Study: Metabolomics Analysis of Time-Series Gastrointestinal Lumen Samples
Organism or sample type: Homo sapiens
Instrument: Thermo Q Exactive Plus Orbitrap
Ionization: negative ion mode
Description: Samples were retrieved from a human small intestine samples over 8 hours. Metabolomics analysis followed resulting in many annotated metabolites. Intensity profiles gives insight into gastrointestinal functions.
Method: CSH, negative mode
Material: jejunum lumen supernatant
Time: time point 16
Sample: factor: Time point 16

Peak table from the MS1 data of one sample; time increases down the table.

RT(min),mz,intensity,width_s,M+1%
0.05,213.1360,9.1e4,4,-
0.06,212.0989,1.6e5,6,-
0.07,114.9344,3.7e5,4,-
0.12,212.0209,4.5e5,2,-
0.14,137.0256,2.5e5,3,-
0.14,352.9273,1.1e5,10,-
0.17,220.0186,9.8e4,6,-
0.17,287.9099,9.3e4,6,-
0.19,135.0341,1.8e5,7,-
0.19,212.0512,1.8e5,8,-
0.19,114.9345,6.4e5,7,-
0.19,137.0256,2.4e5,3,-
0.19,201.0238,1.2e5,3,-
0.20,212.0206,5.8e5,4,-
0.20,325.1826,1.3e5,6,-
0.20,238.8687,1.2e5,3,25
0.21,237.8697,1.3e5,9,-
0.21,260.9153,1.0e5,5,-
0.22,137.0257,2.5e5,4,-
0.24,212.0478,1.6e5,5,-
0.24,213.0213,1.3e5,3,-
0.25,142.0184,2.2e5,19,16
0.25,135.0341,1.6e5,2,-
0.27,213.1354,1.1e5,3,-
0.28,114.9345,6.7e5,5,-
0.28,124.9665,3.0e5,5,-
0.28,135.0338,1.6e5,3,-
0.28,312.8965,1.0e5,4,-
0.29,311.1671,1.3e5,6,-
0.29,294.8862,8.6e4,7,-
0.29,139.0052,2.4e5,3,-
0.29,364.8874,1.0e5,3,-
0.30,211.2260,2.1e5,5,-
0.30,212.0956,1.8e5,18,-
0.30,158.8691,1.5e5,12,-
0.30,213.0188,1.1e5,5,-
0.31,235.9187,8.8e4,2,-
0.32,160.8666,1.5e5,8,-
0.32,212.0202,6.1e5,3,20
0.32,137.0257,2.4e5,4,-
0.33,135.0340,1.3e5,2,-
0.33,234.8704,9.2e4,2,-
0.34,147.9447,1.9e5,9,-
0.34,220.9548,1.1e5,2,-
0.35,369.2388,2.2e5,2,-
0.36,132.8660,5.6e5,2,-
0.36,363.1177,5.4e5,2,-
0.36,134.8632,3.2e5,2,-
0.36,127.8955,1.4e5,3,-
0.37,433.1116,9.0e5,2,-
0.37,246.0065,7.4e5,1,-
0.37,241.1179,5.5e5,2,-
0.37,160.8402,5.5e5,2,-
0.37,162.8373,5.1e5,2,-
0.37,125.8984,4.8e5,3,-
0.37,193.0488,4.8e5,2,-
0.37,352.1023,4.5e5,2,-
0.37,176.0386,3.6e5,2,-
0.37,178.0493,3.2e5,1,-
0.37,351.0713,2.1e5,4,-
0.37,401.0870,2.0e5,3,-
0.37,173.9849,7.6e5,2,-
0.37,225.0612,7.4e5,2,-
0.37,315.0163,7.1e5,3,-
0.37,244.9747,6.5e5,1,-
0.37,437.1431,5.2e5,2,-
0.37,289.0008,4.5e5,2,-
0.37,227.0545,3.9e5,2,-
0.37,495.0583,2.9e5,2,-
0.37,277.0703,2.8e5,3,-
0.37,173.0801,2.4e5,3,-
0.37,253.0704,2.3e5,4,-
0.38,297.0057,9.2e5,2,-
0.38,339.0160,9.2e5,2,-
0.38,307.0266,8.9e5,2,-
0.38,413.1619,8.3e5,2,-
0.38,301.0006,8.0e5,1,-
0.38,261.0058,8.0e5,2,-
0.38,297.0422,7.6e5,1,-
0.38,285.0058,7.4e5,2,-
0.38,364.9953,5.2e5,2,-
0.38,325.0369,4.9e5,2,-
0.38,129.0539,4.3e5,2,-
0.38,459.0941,4.0e5,3,-
0.38,340.0840,3.1e5,2,-
0.38,393.0627,2.7e5,2,-
0.38,165.0539,2.7e5,2,-
0.39,186.1119,8.0e5,3,-
0.39,517.2800,7.1e5,2,-
0.39,128.5703,6.4e5,2,-
0.39,124.5744,6.2e5,2,-
0.39,116.3255,5.3e5,3,-
0.39,647.3772,5.2e5,3,-
0.39,421.0578,5.0e5,2,-
0.39,243.1697,5.0e5,3,-
0.39,304.2119,4.4e5,2,-
0.39,128.5732,3.2e5,2,-
0.39,116.3279,3.1e5,2,-
0.39,124.8226,2.7e5,2,-
0.39,512.2664,2.4e5,2,-
0.39,523.2528,1.4e5,3,-
0.39,116.9327,5.8e5,16,-
0.39,311.1673,5.0e5,3,-
0.39,293.1746,4.0e5,1,-
0.39,143.0695,1.8e5,4,-
0.40,325.1826,9.1e5,1,-
0.40,727.3515,8.7e5,2,-
0.40,323.0969,6.6e5,2,-
0.40,377.2707,6.5e5,3,-
0.40,341.1069,6.4e5,2,-
0.40,337.1120,6.3e5,2,-
0.40,401.1279,5.7e5,2,-
0.40,377.0841,2.5e5,3,-
0.40,137.0223,2.2e5,4,-
0.40,331.0805,1.4e5,3,-
0.41,469.1116,9.2e5,4,-
0.41,180.0647,9.1e5,2,-
0.41,197.0664,7.3e5,2,-
0.41,352.1020,6.8e5,2,-
0.41,187.0958,6.3e5,4,-
0.41,243.0608,5.8e5,2,-
0.41,495.0908,5.3e5,2,-
0.41,154.9999,3.5e5,5,-
0.41,467.1164,3.2e5,2,-
0.41,329.0638,2.4e5,3,-
0.41,135.0341,2.2e5,6,-
0.42,349.0910,6.2e5,2,-
0.42,161.0438,5.8e5,2,-
0.42,181.0700,5.1e5,2,-
0.42,287.0547,4.7e5,2,-
0.42,203.0809,4.5e5,3,-
0.42,223.0807,4.0e5,2,-
0.42,467.0958,3.8e5,2,-
0.42,235.0597,3.5e5,2,-
0.42,355.1018,2.4e5,2,-
0.43,240.1340,7.7e5,2,-
0.43,224.0373,4.5e5,1,-
0.43,241.0814,3.7e5,2,-
0.43,190.9970,2.0e5,2,-
0.43,358.1494,1.7e5,2,-
0.43,172.9562,3.3e5,1,-
0.43,511.1219,1.7e5,2,-
0.44,596.2844,6.5e5,2,-
0.44,565.2996,5.0e5,2,-
0.44,493.2417,3.3e5,2,-
0.45,212.0200,9.2e5,4,-
0.45,352.0842,5.9e5,3,-
0.45,478.3144,4.8e5,2,-
0.46,118.0774,4.8e5,2,-
0.46,124.8224,8.1e5,2,-
0.47,309.1696,2.2e5,3,-
0.48,539.3201,5.2e5,3,-
0.48,138.0179,8.2e5,1,-
0.48,315.1351,7.0e5,1,-
0.48,135.0433,5.4e5,2,-
0.48,379.1281,4.8e5,2,-
0.48,530.2846,2.7e5,2,-
0.49,555.2964,8.7e5,1,-
0.49,327.0859,6.4e5,2,-
0.49,467.0962,4.0e5,4,-
0.49,377.2710,3.0e5,4,-
0.49,271.1076,2.8e5,2,-
0.49,497.1066,2.5e5,2,-
0.49,287.0547,2.1e5,2,-
0.49,367.1016,2.0e5,6,-
0.49,307.0808,1.9e5,2,-
0.49,140.9843,1.9e5,1,-
0.50,365.0859,4.4e5,3,-
0.50,179.0333,3.1e5,12,-
0.50,177.0177,1.5e5,2,-
0.50,291.0059,1.3e5,3,-
0.50,125.8983,1.3e5,2,-
0.51,212.0889,4.6e5,5,-
0.51,480.2768,4.3e5,2,38
0.51,311.0547,3.1e5,8,-
0.51,387.0242,2.4e5,4,-
0.51,278.0445,1.3e5,2,-
0.51,213.0197,1.3e5,7,-
0.51,141.0468,1.3e5,4,-
0.51,371.0522,9.3e4,11,-
0.51,285.0390,2.3e5,4,-
0.51,373.0086,1.6e5,4,-
0.51,273.0756,1.6e5,3,-
0.51,128.8255,1.6e5,2,-
0.52,432.3096,8.7e5,1,-
0.52,485.2916,7.1e5,2,-
0.52,557.3125,6.7e5,2,27
0.52,120.5729,6.6e5,1,-
0.52,549.2867,6.4e5,2,44
0.52,564.2951,5.7e5,1,-
0.52,116.9327,3.7e5,13,-
0.52,120.5756,3.1e5,1,-
0.52,155.1060,2.4e5,3,-
0.52,343.0443,2.2e5,4,-
0.52,493.2792,2.2e5,2,-
0.52,279.2315,1.5e5,2,-
0.52,141.0206,1.3e5,2,-
0.52,309.2059,1.3e5,2,-
0.52,307.0962,1.2e5,2,-
0.52,525.3223,1.2e5,3,-
